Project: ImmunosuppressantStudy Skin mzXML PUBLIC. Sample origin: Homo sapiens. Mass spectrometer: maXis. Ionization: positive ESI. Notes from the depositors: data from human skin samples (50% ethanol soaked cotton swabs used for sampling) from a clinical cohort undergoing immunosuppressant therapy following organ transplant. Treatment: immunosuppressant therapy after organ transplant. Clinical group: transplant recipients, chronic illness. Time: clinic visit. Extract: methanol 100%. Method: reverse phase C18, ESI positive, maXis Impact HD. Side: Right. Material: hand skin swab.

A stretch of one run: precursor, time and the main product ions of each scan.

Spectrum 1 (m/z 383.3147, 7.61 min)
383.3121:100 381.3259:3 381.2587:4 313.2116:6 73.0120:6

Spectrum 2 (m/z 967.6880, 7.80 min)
967.6899:100 965.5911:1 963.7313:1 450.3359:1 289.2537:1 231.1976:2 177.1287:1 174.1583:1 173.1554:2 115.1114:1

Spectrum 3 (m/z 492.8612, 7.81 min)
429.2814:89 427.3029:56 387.2682:58 331.2111:45 311.2205:91 308.2970:51 251.0526:96 174.1561:42 173.1535:100 115.0768:50

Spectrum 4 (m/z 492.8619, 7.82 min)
491.3372:45 429.2850:61 427.3062:65 372.2363:40 371.2432:69 311.2187:45 175.1360:46 173.1528:100 117.0926:38 115.1140:67

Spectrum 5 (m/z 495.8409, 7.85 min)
495.8403:100 493.3499:18 493.2942:9 488.2092:7 481.3866:7 445.3203:13 389.2510:9 331.2158:7 117.0910:12 95.0829:7

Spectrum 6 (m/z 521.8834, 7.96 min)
520.3674:66 519.3646:60 519.3209:70 488.3277:57 427.3029:56 371.2408:100 173.1563:78 133.0852:54 117.0945:57 89.0587:55

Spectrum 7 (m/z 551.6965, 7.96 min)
549.3801:100 469.3532:19 375.1965:19 333.1932:29 283.2590:27 283.1729:19 177.1109:77 133.0857:56 89.0593:24 87.0424:27

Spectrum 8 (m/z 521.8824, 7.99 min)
445.3110:27 429.2816:40 421.2400:29 371.2404:54 369.2615:34 313.1985:32 311.2207:64 173.1550:100 117.0906:51 115.1138:29

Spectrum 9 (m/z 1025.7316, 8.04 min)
1025.7312:100 1023.7784:2 1022.7939:2 1021.7706:2 561.3762:1 231.1942:1 175.1299:1 174.1569:1 173.1532:3 117.0907:1

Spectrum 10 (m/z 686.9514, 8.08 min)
686.9503:100 685.4360:12 651.4434:11 481.3482:15 413.2162:20 227.1254:17 177.1107:15 125.0953:11 123.0785:11 89.0593:11

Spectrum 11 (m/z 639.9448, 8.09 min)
613.3374:26 421.2448:23 377.2165:50 333.1868:35 283.2610:42 283.1769:29 255.2370:25 177.1117:100 133.0859:83 89.0588:42

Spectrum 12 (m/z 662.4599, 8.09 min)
662.4554:63 659.4423:59 427.3057:49 309.2777:59 283.2613:65 177.1105:81 175.1326:45 173.1533:97 133.0869:100 89.0582:83

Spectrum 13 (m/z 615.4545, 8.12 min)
598.5645:19 597.5605:48 377.2203:19 333.1819:21 330.2466:24 329.2433:57 177.1134:41 134.0892:26 133.0860:100 89.0593:57

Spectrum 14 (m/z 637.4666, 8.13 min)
635.4336:100 634.4425:42 477.3449:24 330.2473:45 329.2415:34 311.2924:51 309.2848:23 199.1267:27 133.0823:27 101.0599:53

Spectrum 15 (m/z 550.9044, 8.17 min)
549.3753:37 429.2854:28 427.3017:23 371.2381:33 369.2607:27 177.1143:32 173.1538:100 133.0860:41 117.0916:48 115.1116:36

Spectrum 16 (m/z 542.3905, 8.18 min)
485.3395:26 429.2871:28 387.2716:21 371.2404:35 369.2622:39 311.2178:32 175.1338:18 173.1550:100 117.0909:57 115.1118:26

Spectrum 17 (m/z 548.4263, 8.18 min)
505.3353:33 371.2413:30 369.2612:40 311.2208:37 233.1756:39 173.1535:100 133.0857:54 117.0912:52 115.1120:73 89.0595:29

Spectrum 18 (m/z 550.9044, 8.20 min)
429.2830:27 427.3004:19 389.2564:18 387.2717:18 371.2413:33 369.2631:38 311.2187:24 173.1539:100 117.0917:53 115.1115:31

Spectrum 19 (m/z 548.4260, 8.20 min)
429.2837:30 371.2448:23 311.2195:25 233.1736:24 231.1970:43 227.1284:25 175.1341:26 173.1534:100 117.0903:54 115.1128:28

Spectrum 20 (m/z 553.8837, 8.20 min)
553.8832:100 551.3943:2 503.3505:1 447.2921:1 429.2814:2 427.3082:2 372.2422:2 369.2595:1 173.1536:3 115.1116:2

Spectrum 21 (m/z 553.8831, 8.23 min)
553.8834:100 551.6363:3 551.3912:4 550.6172:2 448.2957:2 447.2916:2 371.2450:2 369.2602:3 173.1536:6 117.0897:2

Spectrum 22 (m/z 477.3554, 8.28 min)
477.3551:100 425.3491:7 413.2590:7 364.2950:7 306.1354:11 251.0507:6 202.0883:7 187.1473:6 97.0544:7 83.0519:8

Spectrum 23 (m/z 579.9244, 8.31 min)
485.3437:30 429.2816:41 371.2430:35 313.1992:25 311.2199:23 233.1756:30 231.1938:31 173.1534:100 117.0897:25 115.1113:41

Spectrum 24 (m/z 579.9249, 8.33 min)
429.2828:19 371.2374:25 369.2616:21 311.2201:18 233.1728:23 231.1952:26 175.1333:17 173.1538:100 117.0912:36 115.1131:43

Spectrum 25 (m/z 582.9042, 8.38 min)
582.9047:100 505.3365:1 429.2804:1 427.3016:1 371.2396:1 369.2646:1 311.2173:1 173.1544:3 117.0900:2 115.1129:1

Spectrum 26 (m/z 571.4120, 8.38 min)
571.4154:27 485.3496:22 445.3153:21 429.2826:40 427.3034:26 317.1731:30 311.2200:24 173.1537:100 117.0894:43 115.1120:21

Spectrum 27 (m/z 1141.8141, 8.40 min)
1141.8156:100 1139.7850:2 1138.8583:4 1137.8606:3 477.3533:2 231.1947:3 174.1567:3 173.1553:9 117.0942:3 115.1116:3

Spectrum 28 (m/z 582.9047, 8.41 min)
582.9048:100 371.2417:4 311.2236:4 199.1702:5 195.0988:5 184.8874:4 174.1573:5 173.1542:7 167.1075:4 115.1106:4

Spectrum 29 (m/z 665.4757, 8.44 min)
665.4709:24 663.4774:37 663.4379:33 309.2777:100 284.2674:26 283.2643:72 281.2523:24 184.0760:21 175.1341:25 173.1532:61

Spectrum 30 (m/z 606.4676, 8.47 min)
604.4218:23 429.2824:26 371.2376:28 369.2639:27 311.2191:25 233.1762:30 231.1952:39 173.1536:100 117.0929:35 115.1126:58

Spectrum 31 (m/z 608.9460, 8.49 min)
445.3094:20 429.2813:20 387.2701:25 371.2415:23 369.2602:29 233.1758:25 231.1958:27 173.1530:100 117.0906:54 115.1120:43

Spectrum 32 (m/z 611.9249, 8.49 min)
611.9247:100 487.3203:1 445.3098:1 429.2806:1 387.2736:1 371.2407:2 231.1969:1 173.1539:3 117.0938:1 115.1126:1

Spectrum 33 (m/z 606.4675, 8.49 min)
543.3875:16 429.2809:18 371.2422:18 311.2181:21 233.1746:20 231.1951:27 175.1339:16 173.1540:100 117.0906:46 115.1118:41

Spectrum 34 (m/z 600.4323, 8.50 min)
485.3440:31 445.3101:28 429.2818:40 387.2692:33 371.2412:30 369.2632:31 233.1755:32 173.1531:100 117.0905:55 115.1117:42

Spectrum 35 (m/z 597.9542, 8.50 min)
429.2837:39 371.2444:33 311.2209:34 233.1775:24 231.1973:27 175.1318:26 174.1575:23 173.1537:100 117.0901:88 115.1119:43

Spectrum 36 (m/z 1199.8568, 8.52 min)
1199.8564:100 1196.9050:3 1195.9031:5 1194.8938:1 289.2375:1 231.1956:2 174.1577:3 173.1538:10 117.0908:3 115.1118:4

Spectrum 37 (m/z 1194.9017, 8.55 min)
1194.8970:56 1193.3326:8 1178.8844:8 289.2401:10 231.1947:43 175.1330:11 174.1567:16 173.1540:100 117.0905:20 115.1114:51

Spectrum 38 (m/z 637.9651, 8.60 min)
635.4456:65 429.2802:72 389.2516:52 283.2688:99 255.2322:47 233.1754:63 231.1938:60 173.1538:100 117.0938:58 115.1119:58

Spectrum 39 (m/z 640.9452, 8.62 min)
640.9456:100 429.2803:1 427.3013:1 371.2420:1 369.2596:1 311.2198:1 231.1949:2 173.1539:4 117.0911:2 115.1126:1

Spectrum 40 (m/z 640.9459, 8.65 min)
640.9459:100 429.2827:1 369.2614:1 311.2199:1 173.1543:3 115.1121:2

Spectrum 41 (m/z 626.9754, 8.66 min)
429.2831:24 427.3013:22 371.2410:36 369.2617:22 311.2186:25 233.1726:30 231.1964:35 173.1538:100 117.0902:62 115.1102:33

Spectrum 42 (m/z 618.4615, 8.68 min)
616.4302:28 558.0120:30 540.0085:100 477.9883:50 475.9840:38 415.9709:23 413.9742:26 363.2095:27 333.1689:86 117.0902:47

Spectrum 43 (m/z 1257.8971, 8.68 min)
1257.9004:100 1255.9657:2 1254.9420:3 1253.9486:5 347.2788:2 231.1950:3 174.1601:3 173.1538:10 117.0903:2 115.1115:5

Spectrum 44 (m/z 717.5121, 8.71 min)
715.5283:45 715.4794:70 679.4573:41 429.2755:45 233.1734:53 215.1657:40 173.1533:100 157.1228:45 117.0923:80 115.1104:46

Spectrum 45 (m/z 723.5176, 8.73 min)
721.4872:100 720.4965:31 719.9933:22 465.2494:21 430.2870:19 429.2836:19 231.1970:34 173.1551:48 117.0913:28 115.1118:31

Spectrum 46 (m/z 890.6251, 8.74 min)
890.6236:100 888.6685:3 475.3876:3 473.3627:3 456.3210:6 455.3121:9 421.3443:2 229.2071:4 228.2047:13 227.2019:14

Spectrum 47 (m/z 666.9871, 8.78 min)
487.3257:12 429.2820:27 387.2716:13 371.2411:23 369.2599:19 309.2785:20 231.1945:26 173.1539:100 117.0913:25 115.1112:31

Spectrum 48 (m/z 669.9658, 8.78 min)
669.9659:100 667.1253:1 429.2798:1 371.2415:1 369.2601:2 231.1954:1 174.1568:1 173.1539:4 117.0921:1 115.1117:1

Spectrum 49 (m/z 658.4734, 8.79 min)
543.3909:20 445.3097:18 429.2811:26 371.2389:32 369.2614:17 233.1749:21 231.1954:27 173.1534:100 117.0902:26 115.1114:31

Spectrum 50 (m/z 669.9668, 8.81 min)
669.9667:100 429.2824:1 371.2402:1 369.2608:1 311.2181:1 231.1956:1 173.1539:3 117.0912:1 115.1117:1

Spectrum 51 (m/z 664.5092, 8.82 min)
429.2817:16 371.2399:21 369.2609:12 311.2197:18 233.1747:22 231.1955:29 175.1334:17 173.1535:100 117.0906:29 115.1115:46

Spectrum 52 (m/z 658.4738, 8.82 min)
485.3449:25 429.2828:22 387.2720:19 371.2413:21 233.1752:24 231.1944:26 175.1332:18 173.1532:100 117.0903:44 115.1113:36

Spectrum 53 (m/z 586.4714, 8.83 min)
586.4705:100 584.4564:18 583.4519:20 505.3439:16 411.3633:31 387.2359:16 371.2378:24 317.1705:40 115.0747:22 95.0848:22

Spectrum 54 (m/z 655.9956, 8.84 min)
487.3249:20 429.2834:20 369.2641:20 255.1571:17 233.1751:28 231.1961:20 175.1346:22 173.1535:100 117.0915:54 115.1113:51

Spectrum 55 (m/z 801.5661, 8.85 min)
801.5625:96 737.5017:47 679.4562:54 621.4113:49 525.3514:84 505.3347:57 467.3038:100 447.2942:48 380.2453:51 117.0906:51

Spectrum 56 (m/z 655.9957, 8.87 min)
653.4959:36 429.2812:26 411.3625:41 401.2281:56 369.2603:28 233.1774:33 231.1970:30 173.1532:100 117.0908:26 115.1115:37

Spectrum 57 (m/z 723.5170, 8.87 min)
429.2839:26 371.2401:21 309.2798:27 255.1559:23 233.1760:43 231.1959:52 175.1349:28 173.1542:100 117.0913:48 115.1110:37

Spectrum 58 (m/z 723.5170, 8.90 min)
721.5068:33 429.2830:23 371.2403:26 243.1778:22 233.1738:25 231.1966:37 175.1354:24 173.1548:100 117.0922:34 115.1112:30

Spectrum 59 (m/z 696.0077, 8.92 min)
371.2407:22 311.2934:17 311.2199:16 310.2819:17 309.2791:27 231.1948:35 175.1330:17 173.1539:100 117.0917:20 115.1114:42

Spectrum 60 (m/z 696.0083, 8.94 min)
429.2816:20 371.2407:20 369.2605:22 311.2197:18 233.1748:20 231.1953:35 185.1352:19 173.1538:100 117.0912:39 115.1117:41

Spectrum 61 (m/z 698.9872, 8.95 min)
698.9880:100 485.3464:1 429.2823:1 371.2410:1 369.2609:1 231.1957:1 185.1341:1 173.1538:5 117.0909:1 115.1126:2

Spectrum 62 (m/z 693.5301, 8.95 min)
487.3249:10 429.2816:15 371.2406:13 309.2785:20 233.1761:16 231.1957:33 175.1335:10 173.1539:100 117.0911:21 115.1116:36

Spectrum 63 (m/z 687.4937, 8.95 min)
685.5191:34 445.3134:16 429.2809:23 387.2709:17 369.2602:15 311.2200:14 231.1964:28 173.1541:100 117.0902:29 115.1113:29

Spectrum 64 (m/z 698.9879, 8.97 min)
698.9878:100 487.3233:1 429.2818:1 371.2412:1 369.2624:1 231.1953:1 185.1349:1 173.1535:3 117.0912:1 115.1117:1

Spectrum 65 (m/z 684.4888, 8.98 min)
429.2773:20 371.2420:19 311.2197:17 233.1738:18 231.1953:19 214.1559:13 175.1325:16 173.1541:100 117.0911:34 115.1116:22

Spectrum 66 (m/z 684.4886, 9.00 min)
487.3262:17 429.2785:27 401.2296:30 371.2395:21 369.2617:26 233.1739:32 231.1967:31 173.1536:100 117.0915:45 115.1117:42

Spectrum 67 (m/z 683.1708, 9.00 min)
429.2812:31 401.2288:30 371.2413:16 369.2615:26 233.1740:32 231.1960:38 175.1337:25 173.1538:100 117.0911:44 115.1121:43

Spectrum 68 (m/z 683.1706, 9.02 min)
429.2798:26 401.2293:45 233.1743:22 231.1945:33 227.2011:24 175.1332:20 174.1584:20 173.1538:100 117.0905:32 115.1112:36

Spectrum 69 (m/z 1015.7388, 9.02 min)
1015.7361:29 371.2395:14 289.2384:15 233.1732:23 231.1949:34 175.1326:17 174.1567:25 173.1540:100 117.0902:13 115.1111:32

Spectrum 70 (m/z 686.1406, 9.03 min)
686.1386:100 429.2775:10 401.2302:13 371.2391:10 233.1735:10 231.1953:14 174.1583:9 173.1536:51 117.0907:18 115.1111:13

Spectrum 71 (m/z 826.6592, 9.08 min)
826.6550:22 823.5684:15 823.2405:12 822.9111:25 822.6511:14 822.5737:26 329.1605:17 256.2386:30 255.2323:100 227.2005:58

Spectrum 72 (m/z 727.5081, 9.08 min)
727.5078:100 725.8384:4 725.5047:8 725.1711:10 724.8372:8 371.2416:2 369.2624:2 231.1964:2 173.1539:10 115.1121:4

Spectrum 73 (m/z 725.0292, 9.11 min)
485.3453:14 429.2809:17 371.2404:16 233.1750:14 231.1960:34 214.1566:12 185.1343:14 173.1539:100 117.0907:28 115.1119:39

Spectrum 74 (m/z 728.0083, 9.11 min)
728.0094:100 725.5045:2 725.1694:3 724.8345:2 429.2814:1 371.2428:1 231.1969:2 185.1337:1 173.1542:4 115.1118:2

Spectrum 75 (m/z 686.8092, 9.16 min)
686.8102:100 429.2764:7 401.2299:11 387.2734:8 371.2388:10 243.1759:6 231.1966:15 214.1559:7 173.1538:21 115.1117:11

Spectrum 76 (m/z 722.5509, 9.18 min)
429.2794:24 371.2404:19 369.2614:16 311.2200:17 233.1750:25 231.1964:34 175.1328:16 173.1542:100 117.0908:40 115.1119:56

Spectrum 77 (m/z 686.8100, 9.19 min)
686.8080:100 679.4584:5 429.2813:7 401.2309:6 371.2424:7 369.2617:8 231.1970:7 173.1536:21 117.0901:8 115.1118:10

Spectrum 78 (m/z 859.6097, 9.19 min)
857.6213:75 853.5875:81 795.5422:87 525.3541:76 496.3265:89 467.3071:100 447.2962:99 438.2874:83 389.2505:79 175.1332:98

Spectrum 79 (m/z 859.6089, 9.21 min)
795.5424:64 737.4988:79 505.3336:82 496.3308:53 467.3111:91 447.2918:68 438.2904:100 389.2495:58 233.1742:51 117.0918:63

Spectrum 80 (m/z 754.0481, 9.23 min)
487.3230:23 371.2423:22 289.2390:22 233.1752:26 231.1965:46 227.2010:20 175.1339:18 173.1532:100 117.0916:30 115.1114:38

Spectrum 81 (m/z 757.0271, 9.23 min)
757.0274:100 737.5007:2 487.3201:2 429.2826:3 371.2368:2 369.2616:3 311.2200:2 231.1947:4 173.1536:8 115.1117:4

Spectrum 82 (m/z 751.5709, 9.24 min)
429.2822:29 369.2593:21 311.2213:17 233.1762:23 231.1955:55 227.2023:33 174.1570:21 173.1539:100 117.0916:34 115.1118:51

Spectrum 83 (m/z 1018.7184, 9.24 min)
1018.7154:100 1016.7275:11 1016.2389:11 1015.7355:12 429.2832:10 243.1803:8 231.1967:15 214.1547:10 173.1534:38 115.1110:16

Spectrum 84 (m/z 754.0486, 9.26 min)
429.2817:16 371.2397:16 233.1742:15 231.1958:36 214.1557:15 185.1333:15 175.1318:14 173.1536:100 117.0907:24 115.1114:48

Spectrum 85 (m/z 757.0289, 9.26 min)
757.0283:100 429.2827:2 371.2397:1 369.2613:1 231.1956:4 214.1549:2 185.1338:1 173.1540:7 117.0903:2 115.1112:3

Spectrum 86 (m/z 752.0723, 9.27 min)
429.2819:14 371.2414:12 233.1737:19 231.1965:32 185.1336:13 175.1326:12 174.1571:14 173.1540:100 117.0911:31 115.1122:40

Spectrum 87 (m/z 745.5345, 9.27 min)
743.5505:36 742.5457:67 429.2846:28 427.3005:19 387.2677:20 371.2386:34 231.1945:23 173.1537:100 117.0905:29 115.1125:37

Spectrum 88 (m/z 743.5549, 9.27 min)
743.5524:24 741.5436:100 485.2872:14 371.2410:14 233.1768:17 231.1950:26 175.1333:21 173.1544:57 117.0909:23 115.1110:27

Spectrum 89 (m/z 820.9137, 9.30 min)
795.5399:71 737.5013:59 621.4182:68 525.3513:54 505.3331:64 447.2935:70 409.2657:66 389.2496:100 175.1336:60 117.0901:79

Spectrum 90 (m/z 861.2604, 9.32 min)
861.2585:100 795.5405:22 737.5002:27 679.4606:18 621.4149:18 583.3903:18 525.3505:20 505.3372:22 438.2856:24 117.0910:22

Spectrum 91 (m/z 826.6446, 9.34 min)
824.2192:24 823.8990:32 823.5706:38 823.2333:92 822.8999:100 822.5667:49 822.2442:19 756.5358:22 281.2491:37 157.1213:14

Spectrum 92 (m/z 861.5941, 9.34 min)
861.5927:100 853.5860:24 795.5449:32 737.4987:25 554.3730:48 525.3477:23 505.3362:25 467.3068:41 447.2923:26 438.2835:27

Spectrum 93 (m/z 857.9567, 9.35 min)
853.5859:76 737.5001:80 641.4380:67 583.3872:82 505.3335:65 467.3065:78 389.2508:73 233.1748:66 175.1331:100 117.0920:67

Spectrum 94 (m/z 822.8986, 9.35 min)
822.9009:100 795.5388:32 621.4181:25 505.3330:21 496.8269:24 467.3098:35 447.2923:29 438.2871:21 409.2680:32 380.2472:21

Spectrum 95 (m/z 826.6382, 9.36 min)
824.2477:14 823.9016:31 823.5648:42 823.2372:100 822.9016:90 822.5638:62 822.2294:18 309.2823:14 282.2514:24 281.2476:31

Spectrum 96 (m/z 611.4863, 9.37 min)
611.4854:100 609.4644:15 457.3661:6 329.2077:5 327.1927:9 283.2630:10 281.2417:4 255.2308:12 254.2112:4 123.0435:4

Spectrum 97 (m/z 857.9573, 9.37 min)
853.5859:70 795.5430:67 554.3691:70 525.3490:67 496.3301:75 467.3078:78 409.2660:73 389.2499:68 175.1329:100 117.0911:90

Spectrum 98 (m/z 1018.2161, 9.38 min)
1018.2194:100 1015.7334:10 487.3245:8 371.2456:7 289.2371:14 272.1958:6 231.1971:9 214.1552:6 173.1546:35 117.0903:10

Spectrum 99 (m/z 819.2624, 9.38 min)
737.4966:100 621.4164:62 563.3763:76 554.3726:60 525.3516:59 505.3357:73 467.3096:63 447.2945:83 175.1327:84 117.0908:66

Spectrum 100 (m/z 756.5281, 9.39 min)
756.5277:100 429.2868:3 311.2200:3 283.2632:3 269.2473:4 255.2305:6 231.1972:3 227.1998:4 173.1543:8 115.1129:4

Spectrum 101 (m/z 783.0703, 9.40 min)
429.2829:19 371.2421:19 369.2650:14 281.2496:27 233.1735:16 231.1950:50 175.1342:14 173.1538:100 117.0907:25 115.1117:38

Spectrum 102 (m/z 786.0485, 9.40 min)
786.0510:100 501.2794:4 445.3175:3 289.2348:3 281.2488:4 231.1962:4 175.1359:3 173.1541:18 117.0902:3 115.1109:5

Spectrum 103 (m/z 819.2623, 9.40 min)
816.6516:74 737.5028:81 679.4598:100 621.4177:71 583.3900:72 505.3343:75 496.8339:73 447.2935:95 175.1336:92 117.0907:85

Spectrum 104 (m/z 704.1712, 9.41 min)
701.5000:40 309.2771:34 308.2721:34 307.2587:100 255.2304:33 233.1790:32 231.1962:30 173.1537:93 117.0904:35 115.1116:79

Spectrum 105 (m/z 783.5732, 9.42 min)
429.2858:19 289.2379:17 281.2482:21 233.1753:25 231.1960:39 175.1344:15 174.1575:20 173.1541:100 117.0908:28 115.1115:35

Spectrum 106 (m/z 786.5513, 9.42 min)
786.5523:100 784.5853:4 783.5941:5 429.2808:5 231.1962:5 214.1538:4 174.1573:5 173.1548:11 117.0908:5 115.1114:4

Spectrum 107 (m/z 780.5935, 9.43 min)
427.3022:13 371.2405:14 311.2196:15 281.2498:14 233.1749:16 231.1953:43 175.1334:21 173.1538:100 117.0913:27 115.1118:36

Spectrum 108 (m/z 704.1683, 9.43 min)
701.5096:27 429.2823:32 371.2397:34 309.2776:32 283.2614:26 269.2472:30 255.2323:39 231.1944:36 173.1559:100 117.0916:40

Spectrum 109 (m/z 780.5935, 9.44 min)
429.2803:13 371.2416:13 369.2623:11 289.2384:12 233.1743:22 231.1964:45 175.1336:13 173.1537:100 117.0910:32 115.1117:51

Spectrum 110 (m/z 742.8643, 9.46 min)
740.5576:27 739.5656:26 311.2237:27 233.1765:36 231.1971:50 175.1336:32 174.1591:33 173.1537:100 117.0901:33 115.1107:23

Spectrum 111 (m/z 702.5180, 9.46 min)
700.5262:24 699.5176:49 429.2776:36 371.2388:24 319.1861:25 231.1967:21 227.2007:28 173.1550:100 117.0913:50 115.1111:28

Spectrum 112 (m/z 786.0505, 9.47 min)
786.0510:100 783.5886:1 371.2408:1 311.2191:1 231.1957:2 214.1563:2 185.1336:2 173.1541:7 117.0911:1 115.1119:3

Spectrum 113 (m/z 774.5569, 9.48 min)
771.5668:16 429.2816:16 371.2399:18 284.2644:25 283.2634:23 233.1752:22 231.1950:23 173.1542:100 117.0897:30 115.1112:38

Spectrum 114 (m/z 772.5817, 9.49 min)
769.5626:23 371.2397:28 284.2664:19 283.2636:89 269.2475:20 233.1738:20 231.1978:38 173.1540:100 117.0900:27 115.1121:41

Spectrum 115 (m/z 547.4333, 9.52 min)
547.4342:21 264.1653:21 263.1626:100

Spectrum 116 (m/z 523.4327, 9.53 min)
523.4341:100 506.5513:3 263.9598:3 220.0098:2 207.1360:3 167.0667:3 153.1281:3 133.0861:3 114.1256:2 109.0975:2

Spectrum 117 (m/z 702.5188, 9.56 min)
700.5160:16 487.3218:18 371.2420:23 311.2177:25 233.1758:21 231.1960:41 175.1327:29 173.1538:100 117.0913:25 115.1126:34

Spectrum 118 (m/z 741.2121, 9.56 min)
487.3220:25 429.2834:28 371.2391:26 233.1747:46 231.1955:56 214.1528:34 175.1332:32 173.1540:100 117.0912:28 115.1110:58
